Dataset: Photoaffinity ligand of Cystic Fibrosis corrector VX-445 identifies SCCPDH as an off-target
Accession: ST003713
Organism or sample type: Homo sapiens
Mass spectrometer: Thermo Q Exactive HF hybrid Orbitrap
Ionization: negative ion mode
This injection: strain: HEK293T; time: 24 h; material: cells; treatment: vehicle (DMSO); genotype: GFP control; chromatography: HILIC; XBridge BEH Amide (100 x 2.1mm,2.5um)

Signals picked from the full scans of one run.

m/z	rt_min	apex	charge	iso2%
547.021	1.72	2.6e4	-	-
387.026	1.72	4.1e4	-	-
71.014	1.73	4.7e4	-	-
369.035	1.73	2.6e4	-	-
73.029	1.73	8.9e4	-	-
440.998	1.73	2.6e4	-	-
805.581	1.74	6.6e4	-	-
391.001	1.74	4.3e4	-	-
172.097	1.74	4.0e4	-	-
717.528	1.74	2.8e4	-	-
501.036	1.74	2.7e4	-	-
142.992	1.74	2.6e4	-	-
790.598	1.74	2.7e4	-	-
497.024	1.74	2.7e4	-	-
303.007	1.74	3.1e4	-	-
95.025	1.74	3.0e4	-	-
451.038	1.74	2.8e4	-	-
87.045	1.75	5.5e4	-	-
391.289	1.75	2.8e4	-	-
219.087	1.75	4.8e4	-	-
106.040	1.75	4.8e4	-	-
744.557	1.75	3.2e4	-	-
255.026	1.75	2.7e4	-	-
203.092	1.75	2.6e4	-	-
561.037	1.75	2.6e4	-	-
230.988	1.75	2.4e4	-	-
83.025	1.76	2.0e5	-	-
187.061	1.76	1.4e5	-	-
231.081	1.76	6.1e4	-	-
243.078	1.76	4.9e4	-	-
192.989	1.76	3.7e4	-	-
129.018	1.76	8.7e4	-	-
146.057	1.76	6.4e4	-	-
363.009	1.76	2.6e4	-	-
199.007	1.77	5.0e4	-	-
267.010	1.77	3.7e4	-	-
243.087	1.77	3.7e4	-	-
99.045	1.77	3.4e4	-	-
125.060	1.77	3.3e4	-	-
173.045	1.77	2.5e4	-	-
129.055	1.77	2.3e5	-	-
145.051	1.77	4.1e4	-	-
273.098	1.77	3.4e4	-	-
331.022	1.77	3.4e4	-	-
171.011	1.78	1.3e5	-	-
445.031	1.78	2.7e4	-	-
281.070	1.78	9.3e4	-	-
202.087	1.78	5.8e4	-	-
285.000	1.78	5.2e4	-	-
246.083	1.78	5.0e4	-	-
249.019	1.78	2.7e4	-	-
553.213	1.78	6.8e4	1	-
231.087	1.78	3.9e4	-	-
211.105	1.78	3.8e4	-	-
283.067	1.78	3.7e4	-	-
252.994	1.78	3.6e4	-	-
248.095	1.78	3.5e4	-	-
782.640	1.78	3.0e4	-	-
235.003	1.78	2.9e4	-	-
490.188	1.79	2.2e5	-	-
124.991	1.79	4.9e4	-	-
401.005	1.79	3.9e4	-	-
84.951	1.79	3.6e4	-	-
513.019	1.79	3.4e4	-	-
552.274	1.79	2.5e4	-	-
106.040	1.79	2.1e5	-	-
503.194	1.79	9.2e4	-	-
506.289	1.79	6.4e4	1	-
317.007	1.79	5.1e4	-	-
333.018	1.79	3.9e4	-	-
299.016	1.79	3.8e4	-	-
128.996	1.79	3.0e4	-	-
513.176	1.80	1.0e5	1	-
345.018	1.80	8.5e4	-	-
267.010	1.80	4.2e4	-	-
432.027	1.80	4.2e4	-	-
232.932	1.80	3.9e4	-	-
500.999	1.80	2.7e4	-	-
304.987	1.80	2.5e4	-	-
115.003	1.80	1.3e5	-	-
246.091	1.80	8.3e4	-	-
313.081	1.80	8.1e4	-	-
82.954	1.80	8.0e4	-	-
248.092	1.80	7.1e4	-	-
494.194	1.80	4.3e4	-	-
308.089	1.80	3.6e4	-	-
96.960	1.80	3.6e4	-	-
197.093	1.80	3.1e4	-	-
759.278	1.80	2.9e4	1	-
343.070	1.80	2.8e4	-	-
793.216	1.80	2.6e4	-	-
595.023	1.80	2.4e4	-	-
187.941	1.81	7.9e4	-	-
747.568	1.81	6.5e4	1	-
246.093	1.81	5.4e4	-	-
180.033	1.81	4.5e4	-	-
375.156	1.81	3.7e4	-	-
292.102	1.81	2.8e4	-	-
528.273	1.81	2.7e4	-	-
791.216	1.81	2.7e4	-	-
298.996	1.81	2.7e4	-	-
265.010	1.81	2.4e4	-	-
267.075	1.81	4.8e4	-	-
229.071	1.81	4.0e4	-	-
526.165	1.81	3.0e4	-	-
471.008	1.81	2.6e4	-	-
284.996	1.81	2.5e4	-	-
406.996	1.81	2.5e4	-	-
212.997	1.81	2.4e4	-	-
354.052	1.82	4.0e4	-	-
438.167	1.82	5.9e4	1	-
136.862	1.82	4.4e4	-	-
153.981	1.82	3.5e4	-	-
413.005	1.82	2.4e4	-	-
204.981	1.83	3.6e4	-	-
132.867	1.84	1.5e5	-	-
106.040	1.85	2.0e5	-	-
170.045	1.85	4.1e4	-	-
189.076	1.86	2.4e4	-	-
144.066	1.86	5.4e4	-	-
160.841	1.87	4.8e4	-	-
249.134	1.87	3.0e4	-	-
353.049	1.88	1.8e5	-	-
162.838	1.88	4.5e4	-	-
136.862	1.88	3.9e4	-	-
342.088	1.88	6.5e4	-	-
187.860	1.89	1.2e5	-	-
173.045	1.89	4.0e4	-	-
143.864	1.89	2.5e4	-	-
189.858	1.89	6.4e4	-	-
141.867	1.89	4.6e4	-	-
197.807	1.90	7.5e4	-	-
195.810	1.90	5.1e4	-	-
199.805	1.90	2.9e4	-	-
222.830	1.91	2.4e4	-	-
158.082	1.93	1.5e5	1	-
296.930	1.93	2.6e4	-	-
216.944	1.94	6.1e4	-	-
233.934	1.94	5.9e4	-	-
201.996	1.94	3.9e4	-	-
116.071	1.94	3.0e4	-	-
298.930	1.94	5.1e4	-	-
103.920	1.95	2.4e5	-	-
171.066	1.95	1.8e5	1	-
158.082	1.95	1.7e5	-	-
178.050	1.95	5.5e4	-	-
243.891	1.95	4.1e4	-	-
241.891	1.95	2.8e4	-	-
99.009	1.95	1.0e5	-	-
136.862	1.95	3.0e4	-	-
93.046	1.96	1.9e5	-	-
245.903	1.96	1.0e5	-	-
243.906	1.96	4.8e4	-	-
112.985	1.96	2.2e5	-	-
236.093	1.96	1.1e5	-	-
165.019	1.96	7.3e4	-	-
195.953	1.96	6.1e4	-	-
127.076	1.96	5.5e4	-	-
220.987	1.96	3.3e4	-	-
115.920	1.97	4.6e4	-	-
250.892	1.97	3.0e4	-	-
299.088	1.97	3.0e4	-	-
265.912	1.97	4.0e4	-	-
241.905	1.97	3.3e4	-	-
186.905	1.97	3.3e4	-	-
295.922	1.97	3.1e4	-	-
161.884	1.98	2.5e4	-	-
149.912	1.98	5.0e4	-	-
161.913	1.99	1.3e5	-	-
246.895	1.99	1.2e5	-	-
316.921	1.99	3.5e4	-	-
217.071	1.99	2.7e4	-	-
248.922	1.99	1.2e5	-	-
242.896	1.99	5.5e4	-	-
276.868	1.99	2.8e4	-	-
124.983	1.99	2.6e4	-	-
134.894	2.00	3.9e4	-	-
209.949	2.00	3.7e4	-	-
138.038	2.00	3.6e4	-	-
249.849	2.00	2.8e4	-	-
244.897	2.01	1.9e5	-	-
245.902	2.01	1.5e5	-	-
159.886	2.01	7.3e4	-	-
336.879	2.01	4.4e4	-	-
197.906	2.01	4.2e4	-	-
213.916	2.01	9.8e4	-	-
497.168	2.01	7.3e4	1	-
247.898	2.01	5.9e4	-	-
246.891	2.01	3.0e4	-	-
93.046	2.02	2.5e5	-	-
231.943	2.02	5.4e4	-	-
193.910	2.03	5.1e4	-	-
112.985	2.04	2.2e5	-	-
248.080	2.04	3.7e4	2	-
590.381	2.06	5.2e4	-	-
310.967	2.06	3.3e4	-	-
122.893	2.06	9.6e4	-	-
243.892	2.06	3.6e4	-	-
124.890	2.07	3.2e4	-	-
170.883	2.07	2.8e4	-	-
186.897	2.07	2.6e4	-	-
216.877	2.08	1.6e5	-	-
181.050	2.08	1.1e5	-	-
168.886	2.08	8.7e4	-	-
212.884	2.08	3.9e4	-	-
224.908	2.09	3.5e4	-	-
134.865	2.09	6.2e4	-	-
253.050	2.09	2.4e4	-	-
134.864	2.12	9.7e4	-	-
187.860	2.12	7.4e4	-	-
189.858	2.12	4.7e4	-	-
400.014	2.12	4.2e4	-	-
398.014	2.12	3.6e4	-	-
141.867	2.12	3.3e4	-	-
132.867	2.12	1.7e5	-	-
197.807	2.12	4.9e4	-	-
136.862	2.12	4.3e4	-	-
112.985	2.13	2.6e5	-	-
188.092	2.13	1.8e5	1	-
106.040	2.13	5.6e4	-	-
370.995	2.13	3.3e4	-	-
303.081	2.13	5.8e4	-	-
332.096	2.14	4.5e4	-	-
195.810	2.14	4.0e4	-	-
103.040	2.14	1.1e5	-	-
130.050	2.14	3.5e4	-	-
437.214	2.15	1.6e5	1	-
353.102	2.15	3.7e4	-	-
322.077	2.15	3.5e4	-	-
307.095	2.15	3.1e4	-	-
254.080	2.15	2.6e4	-	-
80.965	2.15	7.0e4	-	-
286.091	2.15	5.9e4	-	-
88.040	2.15	5.7e4	-	-
574.394	2.15	5.2e4	-	-
152.116	2.15	3.1e4	-	-
445.200	2.16	4.9e4	-	-
146.082	2.16	4.7e4	-	-
160.935	2.16	4.3e4	-	-
246.095	2.16	3.6e4	-	-
459.196	2.16	3.4e4	-	-
334.109	2.16	2.4e4	-	-
114.019	2.16	2.4e4	-	-
179.014	2.17	3.5e4	-	-
245.103	2.17	3.4e4	-	-
135.987	2.17	3.2e4	-	-
243.103	2.17	7.7e4	-	-
129.036	2.17	3.1e4	-	-
333.091	2.17	3.0e4	-	-
288.107	2.17	8.9e4	1	-
135.010	2.17	8.5e4	-	-
87.009	2.17	6.6e4	-	-
332.114	2.18	6.2e4	-	-
217.050	2.18	4.4e4	-	-
287.110	2.18	4.3e4	-	-
83.025	2.18	3.1e4	-	-
109.040	2.18	3.0e4	-	-
226.089	2.18	2.5e4	-	-
331.117	2.19	5.2e4	-	-
540.331	2.19	3.5e4	-	-
87.009	2.19	7.7e4	-	-
179.014	2.19	4.2e4	-	-
211.097	2.20	4.1e4	-	-
216.054	2.20	2.8e4	-	-
158.011	2.21	2.4e5	-	-
179.014	2.22	4.8e4	-	-
228.030	2.22	2.7e4	-	-
207.018	2.22	2.5e4	-	-
166.050	2.23	6.6e4	-	-
201.022	2.23	5.0e4	-	-
176.038	2.23	1.3e5	-	-
129.020	2.23	3.8e4	-	-
104.021	2.24	2.6e5	-	-
130.016	2.24	1.4e5	-	-
219.027	2.24	8.6e4	-	-
246.026	2.24	4.8e4	-	-
263.034	2.24	4.6e4	-	-
175.020	2.24	3.8e4	-	-
221.023	2.24	3.0e4	-	-
248.024	2.24	2.1e5	-	-
177.018	2.24	6.8e4	-	-
217.034	2.24	5.0e4	-	-
300.903	2.24	3.5e4	-	-
98.061	2.24	2.5e4	-	-
203.021	2.24	2.1e5	-	-
203.015	2.24	1.2e5	-	-
176.022	2.24	4.8e4	-	-
277.016	2.24	2.4e4	-	-
135.010	2.25	1.1e5	-	-
262.038	2.25	7.2e4	-	-
103.024	2.25	3.3e4	-	-
133.011	2.25	1.9e5	-	-
89.005	2.25	1.0e5	-	-
247.023	2.25	3.4e4	-	-
203.053	2.25	3.1e4	-	-
88.009	2.25	2.5e4	-	-
233.009	2.26	1.2e5	-	-
232.012	2.26	8.5e4	-	-
157.015	2.26	7.6e4	-	-
247.028	2.26	7.5e4	-	-
151.022	2.26	6.7e4	-	-
174.024	2.26	3.8e4	-	-
206.017	2.26	2.9e4	-	-
231.016	2.26	2.5e4	-	-
249.021	2.26	2.1e5	-	-
131.013	2.26	1.9e5	-	-
202.019	2.26	1.2e5	-	-
106.040	2.26	1.2e5	-	-
218.031	2.26	9.7e4	-	-
220.029	2.26	5.3e4	-	-
245.030	2.26	2.4e4	-	-
573.391	2.27	1.8e5	-	-
261.042	2.27	4.7e4	-	-
133.009	2.27	3.8e4	-	-
150.026	2.27	2.9e4	-	-
221.026	2.27	4.8e4	-	-
134.013	2.27	2.6e4	-	-
527.169	2.28	4.9e4	1	-
220.026	2.28	3.9e4	-	-
231.029	2.29	1.1e5	-	-
87.009	2.29	5.9e4	-	-
73.029	2.29	3.5e4	-	-
274.040	2.29	3.1e4	-	-
157.050	2.29	2.7e4	-	-
526.166	2.29	1.6e5	-	-
116.035	2.29	9.2e4	-	-
230.033	2.29	7.8e4	-	-
116.999	2.29	3.1e4	-	-
132.015	2.30	9.6e4	-	-
117.018	2.30	9.3e4	-	-
179.014	2.30	5.3e4	-	-
164.983	2.30	2.4e4	-	-
106.041	2.30	1.3e5	-	-
135.010	2.31	1.1e5	-	-
137.035	2.31	5.8e4	-	-
116.043	2.31	2.9e4	-	-
220.065	2.31	3.8e4	-	-
98.025	2.31	2.7e4	-	-
93.046	2.32	4.7e4	-	-
179.014	2.32	4.4e4	-	-
132.012	2.33	2.9e4	-	-
136.862	2.33	2.9e4	-	-
124.121	2.33	6.5e4	-	-
178.018	2.33	4.0e4	-	-
179.014	2.34	5.1e4	-	-
259.061	2.34	2.8e4	-	-
135.010	2.34	8.7e4	-	-
106.040	2.34	7.5e4	-	-
145.050	2.35	8.0e4	-	-
171.046	2.36	3.2e4	-	-
138.987	2.36	2.4e4	-	-
136.862	2.37	2.5e4	-	-
160.841	2.38	5.5e4	-	-
162.838	2.38	5.1e4	-	-
106.040	2.39	1.4e5	-	-
173.045	2.39	6.5e4	-	-
161.024	2.41	2.8e4	-	-
201.042	2.41	7.1e4	-	-
246.045	2.41	2.9e4	-	-
247.042	2.41	2.7e4	-	-
159.027	2.42	1.2e5	1	-
237.005	2.42	7.1e4	-	-
158.031	2.42	6.0e4	-	-
177.038	2.42	4.5e4	-	-
171.946	2.42	3.8e4	-	-
179.033	2.42	3.0e4	-	-
204.034	2.42	2.8e4	-	-
176.041	2.42	2.6e4	-	-
132.034	2.42	2.5e4	-	-
133.031	2.42	8.4e4	-	-
275.056	2.42	6.2e4	-	-
274.060	2.42	4.2e4	-	-
236.008	2.42	3.8e4	-	-
233.044	2.43	1.2e5	-	-
232.048	2.43	5.7e4	-	-
231.049	2.43	3.3e4	-	-
114.024	2.44	2.5e5	-	-
385.010	2.44	2.5e4	-	-
205.052	2.45	2.9e4	-	-
135.026	2.45	2.0e5	-	-
160.029	2.45	7.5e4	-	-
169.007	2.45	2.5e4	-	-
114.024	2.45	2.4e5	-	-
307.002	2.45	4.9e4	-	-
455.014	2.45	4.2e4	-	-
380.999	2.45	4.0e4	-	-
134.030	2.45	3.9e4	-	-
788.546	2.46	6.0e4	1	-
234.975	2.46	8.8e4	-	-
356.999	2.46	4.7e4	-	-
448.180	2.47	1.3e5	-	-
130.992	2.47	7.4e4	-	-
241.010	2.47	6.9e4	-	-
355.020	2.47	5.7e4	-	-
244.968	2.47	4.4e4	-	-
71.014	2.48	2.5e5	-	-
232.975	2.48	2.0e5	-	-
299.055	2.48	6.0e4	-	-
447.184	2.48	7.2e4	-	-
405.017	2.48	6.9e4	-	-
